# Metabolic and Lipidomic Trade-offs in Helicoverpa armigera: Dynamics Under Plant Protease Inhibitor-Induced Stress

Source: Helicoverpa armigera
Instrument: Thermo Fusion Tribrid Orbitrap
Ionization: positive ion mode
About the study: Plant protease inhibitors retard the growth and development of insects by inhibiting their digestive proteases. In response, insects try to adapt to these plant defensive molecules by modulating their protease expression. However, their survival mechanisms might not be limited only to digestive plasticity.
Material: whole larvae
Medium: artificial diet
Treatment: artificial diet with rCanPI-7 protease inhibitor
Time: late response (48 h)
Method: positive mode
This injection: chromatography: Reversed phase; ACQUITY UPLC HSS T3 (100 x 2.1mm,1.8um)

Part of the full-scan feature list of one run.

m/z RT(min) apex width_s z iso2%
548.3673 3.69 2.9e6 20 1 -
834.6096 3.69 2.5e6 19 1 18
485.2600 3.69 2.2e6 32 - -
1009.6409 3.69 2.2e6 19 - -
335.1829 3.69 1.9e6 34 - -
1032.6466 3.69 1.6e6 10 1 -
991.5474 3.72 2.5e7 46 - -
468.2794 3.72 3.3e6 32 1 -
333.1672 3.72 3.1e6 32 1 -
564.3279 3.72 2.1e6 36 1 -
770.5212 3.78 2.5e6 18 1 -
486.2691 3.78 1.6e6 32 - -
818.5784 3.78 1.6e6 14 1 -
790.5837 3.81 3.9e6 17 1 13
726.4952 3.81 1.6e6 17 1 -
992.5508 3.84 1.6e7 46 1 11
746.5577 3.84 5.8e6 19 1 12
510.3519 3.86 3.8e6 19 1 -
774.5524 3.89 1.6e6 15 1 -
702.5316 3.92 7.6e6 15 1 9
730.5263 3.92 1.8e6 14 1 -
658.5057 4.01 7.0e6 15 1 8
1008.5250 4.03 4.6e6 39 - -
614.4798 4.09 4.9e6 17 1 8
1007.5215 4.15 7.0e6 38 - -
530.3285 4.15 2.1e6 52 1 -
1009.5275 4.15 1.8e6 41 1 9
570.4538 4.18 4.1e6 16 1 5
530.3440 4.26 3.7e7 56 1 7
529.3236 4.26 7.8e6 54 - -
516.3286 4.26 3.6e6 52 1 6
526.4278 4.26 3.0e6 16 1 6
523.2422 4.29 9.4e6 39 1 7
507.2680 4.32 5.0e7 23 1 5
402.3914 4.35 2.3e6 14 1 5
482.4024 4.35 1.9e6 16 1 -
842.6453 4.41 1.6e6 12 1 16
358.3654 4.44 3.5e7 16 1 2
534.4479 4.44 2.5e6 14 1 8
804.5993 4.65 2.6e6 18 1 11
